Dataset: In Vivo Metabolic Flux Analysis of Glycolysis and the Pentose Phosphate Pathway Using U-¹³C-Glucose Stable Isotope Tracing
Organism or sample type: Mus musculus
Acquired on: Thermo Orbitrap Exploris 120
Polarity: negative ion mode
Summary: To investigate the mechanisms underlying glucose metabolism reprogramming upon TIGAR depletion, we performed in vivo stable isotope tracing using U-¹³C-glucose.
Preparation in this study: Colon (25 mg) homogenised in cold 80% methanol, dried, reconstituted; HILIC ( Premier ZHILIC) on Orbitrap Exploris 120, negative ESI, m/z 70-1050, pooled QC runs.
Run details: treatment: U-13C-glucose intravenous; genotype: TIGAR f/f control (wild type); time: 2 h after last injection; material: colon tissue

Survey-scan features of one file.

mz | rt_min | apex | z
293.1799 | 2.47 | 2.7e5 | 1
354.0761 | 2.47 | 2.6e5 | 1
99.0088 | 2.47 | 2.5e5 | -
258.9582 | 2.47 | 6.9e5 | 1
307.0472 | 2.48 | 7.1e5 | -
111.0200 | 2.48 | 6.0e5 | -
272.0990 | 2.48 | 5.6e5 | 1
100.9880 | 2.48 | 2.6e5 | -
127.9990 | 2.48 | 4.1e5 | -
288.0766 | 2.48 | 2.3e5 | -
71.0139 | 2.49 | 7.5e5 | -
325.1076 | 2.49 | 3.0e5 | 1
89.0244 | 2.49 | 9.9e5 | -
217.0354 | 2.49 | 2.4e5 | 1
160.9355 | 2.50 | 8.7e5 | -
134.8947 | 2.50 | 3.6e5 | -
99.0087 | 2.50 | 2.5e5 | -
165.8373 | 2.51 | 3.6e5 | -
160.9355 | 2.52 | 9.2e5 | -
129.0194 | 2.52 | 3.9e5 | -
170.8332 | 2.53 | 6.3e5 | -
165.8373 | 2.53 | 4.6e5 | -
163.8403 | 2.53 | 4.5e5 | -
191.0197 | 2.53 | 3.2e5 | -
114.9341 | 2.53 | 2.6e5 | -
159.9392 | 2.54 | 3.8e5 | -
141.0170 | 2.54 | 9.2e5 | -
114.9341 | 2.55 | 2.3e5 | -
163.8403 | 2.55 | 4.1e5 | -
168.9894 | 2.56 | 3.2e5 | -
160.9355 | 2.56 | 7.4e5 | -
85.0295 | 2.56 | 4.6e5 | -
256.0594 | 2.56 | 3.8e5 | 1
134.8947 | 2.57 | 3.5e5 | -
191.0197 | 2.57 | 1.5e6 | 1
99.0087 | 2.57 | 3.2e5 | -
117.9287 | 2.58 | 5.0e5 | -
88.0404 | 2.58 | 3.7e5 | -
170.8332 | 2.58 | 7.0e5 | -
85.0295 | 2.59 | 5.4e5 | -
211.9292 | 2.59 | 3.3e5 | -
377.9851 | 2.60 | 2.8e5 | -
117.9287 | 2.60 | 4.8e5 | -
168.8363 | 2.60 | 4.7e5 | -
165.8374 | 2.60 | 4.0e5 | -
168.9893 | 2.60 | 3.3e5 | -
172.8302 | 2.61 | 3.7e5 | -
160.9355 | 2.61 | 7.1e5 | -
145.0506 | 2.61 | 6.4e5 | -
153.9981 | 2.61 | 2.0e6 | -
89.0244 | 2.62 | 1.0e6 | -
222.0983 | 2.63 | 1.1e6 | -
158.9394 | 2.63 | 5.5e5 | -
88.0404 | 2.63 | 6.4e5 | 1
267.9432 | 2.63 | 3.0e5 | -
399.0228 | 2.63 | 2.4e5 | -
191.9838 | 2.64 | 7.0e5 | -
79.9573 | 2.64 | 1.6e6 | -
153.0017 | 2.64 | 8.9e5 | -
80.9652 | 2.64 | 8.0e5 | -
268.9410 | 2.64 | 4.5e5 | -
233.9928 | 2.64 | 2.4e5 | -
202.0788 | 2.65 | 8.2e5 | -
152.9994 | 2.65 | 4.4e5 | -
203.0866 | 2.65 | 4.2e5 | 1
134.0472 | 2.65 | 3.2e5 | -
236.9713 | 2.66 | 1.6e6 | -
154.0065 | 2.66 | 8.3e5 | -
168.9894 | 2.66 | 3.9e5 | -
191.0197 | 2.66 | 1.1e6 | -
258.0750 | 2.66 | 9.5e5 | 1
148.0438 | 2.66 | 6.5e5 | -
191.0197 | 2.68 | 1.0e6 | -
88.0404 | 2.68 | 4.7e5 | -
337.0214 | 2.68 | 4.1e5 | 1
129.0387 | 2.69 | 4.7e5 | -
99.0088 | 2.69 | 3.5e5 | -
130.0420 | 2.69 | 3.2e5 | -
148.0438 | 2.69 | 1.4e6 | -
160.0615 | 2.69 | 2.7e5 | -
244.9740 | 2.69 | 2.6e5 | 1
170.8332 | 2.70 | 5.2e5 | -
194.9058 | 2.70 | 5.1e5 | -
134.8947 | 2.70 | 4.2e5 | -
426.0510 | 2.70 | 3.1e5 | 1
243.9761 | 2.70 | 2.7e5 | 1
302.0732 | 2.70 | 2.5e5 | -
402.0067 | 2.70 | 2.2e5 | 1
325.0036 | 2.70 | 5.5e5 | 1
263.9846 | 2.70 | 2.7e5 | -
230.0468 | 2.70 | 2.5e5 | -
414.0334 | 2.70 | 2.3e5 | -
160.9355 | 2.70 | 6.5e5 | -
276.9147 | 2.70 | 5.7e5 | 1
134.8947 | 2.71 | 4.8e5 | -
226.9964 | 2.71 | 4.6e5 | -
290.0555 | 2.71 | 4.4e5 | -
288.9325 | 2.71 | 3.0e5 | 1
175.0248 | 2.71 | 4.0e5 | -
296.0082 | 2.71 | 3.5e5 | -
265.1479 | 2.73 | 5.8e5 | -
160.9355 | 2.73 | 6.4e5 | -
114.9341 | 2.73 | 2.4e5 | -
141.0169 | 2.74 | 8.3e5 | -
203.0231 | 2.74 | 6.0e5 | -
165.8373 | 2.74 | 4.1e5 | -
160.9359 | 2.74 | 5.4e5 | -
163.8403 | 2.74 | 4.4e5 | -
89.0244 | 2.75 | 1.8e6 | -
202.0263 | 2.75 | 4.9e5 | -
151.0612 | 2.75 | 4.8e5 | -
170.8332 | 2.75 | 8.1e5 | -
117.9287 | 2.75 | 5.5e5 | -
168.8362 | 2.75 | 5.4e5 | -
172.8301 | 2.75 | 4.3e5 | 1
194.9058 | 2.75 | 1.2e6 | -
88.0404 | 2.75 | 3.7e5 | -
92.0344 | 2.76 | 1.8e6 | -
191.0549 | 2.77 | 2.9e5 | -
189.0555 | 2.78 | 1.3e6 | -
80.9168 | 2.78 | 6.8e5 | -
78.9189 | 2.78 | 6.8e5 | -
249.0788 | 2.78 | 2.6e5 | -
216.7806 | 2.78 | 2.3e5 | -
214.7831 | 2.78 | 2.3e5 | -
88.0404 | 2.78 | 1.7e6 | 1
201.0380 | 2.78 | 1.1e6 | -
193.0620 | 2.79 | 1.5e6 | -
237.9805 | 2.79 | 3.2e5 | -
310.0449 | 2.79 | 2.2e5 | -
318.0287 | 2.79 | 8.9e5 | 1
236.9769 | 2.79 | 5.4e5 | -
235.9789 | 2.79 | 3.1e5 | -
247.0136 | 2.79 | 2.7e5 | -
292.0607 | 2.79 | 2.5e5 | -
246.9782 | 2.79 | 2.2e5 | -
307.0348 | 2.79 | 2.2e5 | -
71.0138 | 2.79 | 1.1e6 | -
188.0522 | 2.79 | 9.1e5 | -
222.0156 | 2.79 | 7.9e5 | -
115.0207 | 2.79 | 6.2e5 | 1
291.0572 | 2.79 | 5.9e5 | -
233.9580 | 2.79 | 3.8e5 | -
243.9680 | 2.79 | 3.6e5 | -
173.9625 | 2.79 | 2.6e5 | -
146.0822 | 2.79 | 2.6e5 | -
227.0324 | 2.79 | 2.6e5 | -
316.1210 | 2.79 | 2.3e5 | -
224.0224 | 2.80 | 1.7e6 | 1
202.0788 | 2.80 | 1.6e6 | 1
103.0401 | 2.80 | 1.6e6 | 1
87.0088 | 2.80 | 1.0e6 | -
100.9336 | 2.80 | 9.5e5 | -
203.0866 | 2.80 | 8.4e5 | -
237.9858 | 2.80 | 6.9e5 | 1
294.0674 | 2.80 | 6.6e5 | 1
201.0576 | 2.80 | 6.3e5 | -
192.0656 | 2.80 | 4.0e5 | -
277.0242 | 2.80 | 2.9e5 | 1
130.0510 | 2.80 | 2.9e5 | -
293.0639 | 2.80 | 2.2e5 | -
238.9837 | 2.80 | 1.1e6 | 1
223.0190 | 2.80 | 4.8e5 | -
261.0466 | 2.80 | 3.9e5 | -
203.0448 | 2.80 | 2.6e5 | -
241.9938 | 2.80 | 2.1e5 | -
74.0239 | 2.81 | 3.9e5 | -
201.0710 | 2.81 | 3.5e5 | -
202.0414 | 2.81 | 3.3e5 | -
204.0356 | 2.81 | 3.2e5 | -
264.0567 | 2.81 | 3.0e5 | -
217.0120 | 2.81 | 2.7e5 | -
220.0220 | 2.81 | 2.5e5 | -
214.9461 | 2.81 | 2.4e5 | -
204.0481 | 2.81 | 9.6e5 | 1
170.8332 | 2.82 | 6.8e5 | -
181.9186 | 2.82 | 4.6e5 | 1
163.8403 | 2.82 | 5.7e5 | -
115.9207 | 2.82 | 2.8e5 | -
165.8373 | 2.83 | 7.0e5 | -
168.8362 | 2.83 | 5.8e5 | -
201.0380 | 2.83 | 1.1e6 | -
270.9755 | 2.83 | 4.4e5 | -
273.9856 | 2.83 | 2.3e5 | -
171.0149 | 2.84 | 6.9e5 | -
208.9732 | 2.84 | 2.4e5 | -
205.9631 | 2.84 | 6.9e5 | -
204.9652 | 2.85 | 3.7e5 | -
256.0594 | 2.85 | 2.9e5 | -
174.0250 | 2.85 | 2.4e5 | -
173.0091 | 2.86 | 5.8e5 | -
171.9469 | 2.86 | 3.1e5 | 1
179.0561 | 2.86 | 2.3e5 | -
223.0395 | 2.87 | 6.1e5 | 1
204.9652 | 2.87 | 3.4e5 | -
142.9986 | 2.87 | 6.9e5 | -
310.1144 | 2.87 | 2.8e5 | 1
179.0561 | 2.88 | 2.9e5 | -
119.0350 | 2.88 | 2.3e5 | -
91.0311 | 2.89 | 1.6e6 | -
312.1301 | 2.89 | 3.7e5 | 1
94.9808 | 2.89 | 2.4e5 | -
209.0667 | 2.89 | 2.2e5 | 1
258.0750 | 2.90 | 7.9e5 | 1
160.9355 | 2.90 | 2.8e5 | -
130.0873 | 2.90 | 2.7e5 | -
73.0295 | 2.91 | 7.2e5 | -
168.8362 | 2.91 | 5.5e5 | -
160.9357 | 2.91 | 4.1e5 | -
134.8947 | 2.92 | 3.0e5 | -
170.8332 | 2.93 | 1.1e6 | -
158.9391 | 2.93 | 1.0e6 | -
141.0169 | 2.93 | 7.4e5 | -
168.8363 | 2.93 | 7.2e5 | -
160.9359 | 2.93 | 3.5e5 | -
73.0295 | 2.93 | 1.7e6 | 1
141.0170 | 2.94 | 8.5e5 | -
165.8374 | 2.94 | 7.8e5 | -
117.9287 | 2.94 | 5.6e5 | -
160.9355 | 2.94 | 4.0e5 | -
174.8291 | 2.94 | 2.4e5 | -
114.9341 | 2.95 | 2.4e5 | -
91.0311 | 2.96 | 4.7e5 | -
168.8364 | 2.99 | 6.0e5 | -
160.0616 | 2.99 | 2.3e5 | -
141.0170 | 3.00 | 9.8e5 | -
268.8555 | 3.00 | 2.5e5 | -
114.9341 | 3.00 | 2.4e5 | -
159.9392 | 3.00 | 2.3e5 | -
243.0180 | 3.02 | 1.6e6 | 1
141.0169 | 3.02 | 9.1e5 | -
90.0277 | 3.03 | 6.3e5 | -
199.0377 | 3.03 | 4.0e5 | -
134.8947 | 3.03 | 3.4e5 | -
117.9287 | 3.03 | 5.2e5 | -
134.0472 | 3.03 | 3.1e5 | -
208.9659 | 3.04 | 5.0e5 | -
232.0125 | 3.04 | 3.1e5 | -
258.0833 | 3.05 | 9.1e5 | 1
265.1479 | 3.05 | 8.0e5 | 1
326.0450 | 3.05 | 5.5e5 | 1
198.0748 | 3.05 | 3.1e5 | -
244.9426 | 3.05 | 1.6e6 | 1
293.0316 | 3.05 | 1.1e6 | 1
350.0893 | 3.05 | 9.2e5 | 1
268.9871 | 3.05 | 4.5e5 | 1
154.9474 | 3.05 | 2.7e5 | -
274.0609 | 3.05 | 2.5e5 | -
233.0104 | 3.06 | 4.2e5 | -
251.0209 | 3.06 | 3.8e5 | -
293.1799 | 3.06 | 2.2e5 | 1
292.0337 | 3.06 | 2.6e5 | 1
194.9059 | 3.07 | 1.3e6 | -
141.0170 | 3.08 | 8.8e5 | -
256.0594 | 3.10 | 3.7e5 | 1
209.0238 | 3.10 | 2.7e5 | -
195.9058 | 3.10 | 2.1e5 | 1
162.0561 | 3.11 | 1.8e6 | 1
168.9894 | 3.11 | 3.1e5 | -
134.8947 | 3.11 | 6.4e5 | -
173.0091 | 3.11 | 2.6e5 | -
328.0453 | 3.12 | 9.1e5 | 1
160.0404 | 3.12 | 4.1e5 | -
211.0282 | 3.12 | 3.4e5 | -
314.0188 | 3.12 | 4.2e5 | 1
129.0194 | 3.12 | 1.1e6 | -
91.0311 | 3.12 | 2.3e5 | -
165.8373 | 3.13 | 7.6e5 | -
117.9287 | 3.13 | 5.1e5 | -
141.0169 | 3.14 | 9.8e5 | -
88.0404 | 3.14 | 3.3e5 | -
191.9838 | 3.14 | 6.6e5 | -
236.9713 | 3.15 | 1.5e6 | -
202.0289 | 3.15 | 3.5e5 | -
167.8344 | 3.15 | 2.7e5 | -
359.0147 | 3.16 | 2.2e5 | -
117.9287 | 3.16 | 5.3e5 | -
163.8403 | 3.16 | 8.0e5 | -
87.0087 | 3.16 | 3.8e5 | -
217.0030 | 3.17 | 1.8e6 | -
165.8374 | 3.17 | 7.8e5 | -
377.9851 | 3.17 | 4.5e5 | -
190.9860 | 3.17 | 2.5e5 | -
85.0043 | 3.17 | 4.1e5 | -
218.9583 | 3.17 | 2.9e5 | -
376.9874 | 3.17 | 2.7e5 | -
343.0724 | 3.19 | 4.4e5 | 1
129.0194 | 3.19 | 9.1e5 | -
134.0472 | 3.19 | 2.9e5 | -
296.0082 | 3.20 | 1.1e6 | 1
117.9287 | 3.20 | 4.9e5 | -
99.0087 | 3.20 | 2.9e5 | -
91.0311 | 3.20 | 2.4e5 | -
314.0189 | 3.20 | 2.9e5 | 1
87.0087 | 3.21 | 1.1e6 | 1
92.0345 | 3.21 | 8.7e5 | -
266.9714 | 3.21 | 4.5e5 | -
206.9503 | 3.21 | 3.4e5 | -
246.9211 | 3.21 | 2.5e5 | -
353.1194 | 3.21 | 2.4e5 | -
322.0137 | 3.21 | 1.0e6 | 1
256.0677 | 3.21 | 9.5e5 | 1
346.0580 | 3.21 | 9.5e5 | 1
291.0159 | 3.21 | 8.0e5 | 1
173.0091 | 3.21 | 3.9e5 | -
249.9199 | 3.21 | 3.2e5 | -
247.9229 | 3.21 | 2.8e5 | -
345.0602 | 3.21 | 2.4e5 | 1
129.0194 | 3.22 | 1.6e6 | 1
90.0277 | 3.22 | 4.1e5 | -
99.0088 | 3.22 | 3.1e5 | -
249.0053 | 3.22 | 2.8e5 | 1
290.0180 | 3.22 | 2.5e5 | 1
229.9969 | 3.22 | 2.5e5 | -
154.9474 | 3.22 | 2.8e5 | -
174.0170 | 3.22 | 2.4e5 | -
117.9287 | 3.24 | 4.8e5 | -
159.9392 | 3.24 | 2.2e5 | -
91.0311 | 3.24 | 2.5e5 | -
117.9287 | 3.27 | 5.3e5 | -
134.8947 | 3.27 | 3.4e5 | -
308.9376 | 3.28 | 4.5e5 | 1
194.9059 | 3.28 | 1.4e6 | -
74.0247 | 3.28 | 4.0e5 | -
322.0783 | 3.28 | 3.4e5 | 1
357.0264 | 3.28 | 3.2e5 | 1
163.0401 | 3.28 | 2.4e5 | -
116.0354 | 3.29 | 2.7e5 | -
117.9287 | 3.29 | 5.1e5 | -
165.8374 | 3.30 | 5.7e5 | -
163.8403 | 3.30 | 6.9e5 | -
134.8947 | 3.30 | 3.6e5 | -
117.9287 | 3.31 | 5.0e5 | -
167.8344 | 3.31 | 2.3e5 | -
194.9061 | 3.33 | 1.1e6 | -
158.9392 | 3.33 | 7.6e5 | -
181.0720 | 3.33 | 2.3e5 | -
141.0170 | 3.34 | 1.3e6 | 1
343.0371 | 3.34 | 3.3e5 | 1
187.8848 | 3.35 | 7.0e5 | -
211.9292 | 3.35 | 6.3e5 | -
189.8818 | 3.35 | 4.9e5 | -
143.8949 | 3.35 | 2.4e5 | -
112.0517 | 3.36 | 5.5e5 | 1
144.8664 | 3.36 | 4.1e5 | -
190.8593 | 3.36 | 3.4e5 | -
146.8635 | 3.36 | 2.6e5 | -
360.0714 | 3.36 | 7.1e5 | -
210.9313 | 3.36 | 2.6e5 | -
135.8948 | 3.37 | 1.1e6 | -
219.8454 | 3.37 | 3.3e5 | -
176.8261 | 3.37 | 2.8e5 | -
128.8921 | 3.37 | 4.0e5 | -
153.8686 | 3.38 | 6.6e5 | -
296.7053 | 3.38 | 6.0e5 | -
293.7104 | 3.38 | 5.0e5 | -
155.8656 | 3.38 | 4.8e5 | -
295.7070 | 3.38 | 3.9e5 | -
291.7134 | 3.38 | 2.8e5 | -
294.7085 | 3.38 | 1.1e6 | -
292.7121 | 3.38 | 9.3e5 | -
236.7995 | 3.38 | 6.8e5 | -
182.9301 | 3.38 | 5.6e5 | -
174.8271 | 3.38 | 4.7e5 | 1
290.7156 | 3.38 | 4.5e5 | -
231.8028 | 3.38 | 4.0e5 | -
233.7998 | 3.38 | 3.7e5 | -
232.8017 | 3.38 | 3.7e5 | -
230.8011 | 3.38 | 3.4e5 | -
228.8037 | 3.38 | 3.2e5 | -
235.8001 | 3.38 | 2.9e5 | -
259.7602 | 3.38 | 2.6e5 | -
189.8614 | 3.38 | 2.6e5 | -
236.8043 | 3.38 | 2.5e5 | -
233.8031 | 3.38 | 2.4e5 | -
174.8291 | 3.39 | 9.6e5 | -
258.7623 | 3.39 | 3.8e5 | -
224.8120 | 3.39 | 3.7e5 | -
260.7592 | 3.39 | 2.3e5 | -
257.8192 | 3.39 | 3.5e5 | -
221.8425 | 3.39 | 2.8e5 | -
137.8919 | 3.40 | 1.1e6 | -
255.8221 | 3.40 | 3.5e5 | -
226.8092 | 3.40 | 2.3e5 | -
180.8558 | 3.40 | 5.6e5 | -
155.9111 | 3.40 | 2.1e6 | 1
182.8616 | 3.40 | 9.4e5 | -
182.8566 | 3.40 | 7.9e5 | -
170.8294 | 3.41 | 1.8e6 | -
132.9002 | 3.41 | 1.5e6 | -
152.9367 | 3.41 | 6.7e5 | -
108.9020 | 3.41 | 5.0e5 | -
159.9055 | 3.41 | 4.0e5 | -
138.8901 | 3.41 | 3.1e5 | -
92.9280 | 3.41 | 2.1e6 | -
226.9964 | 3.41 | 1.6e6 | 1
174.8609 | 3.41 | 1.5e6 | -
177.8600 | 3.41 | 1.5e6 | -
194.9059 | 3.41 | 1.2e6 | -
173.0091 | 3.41 | 9.1e5 | -
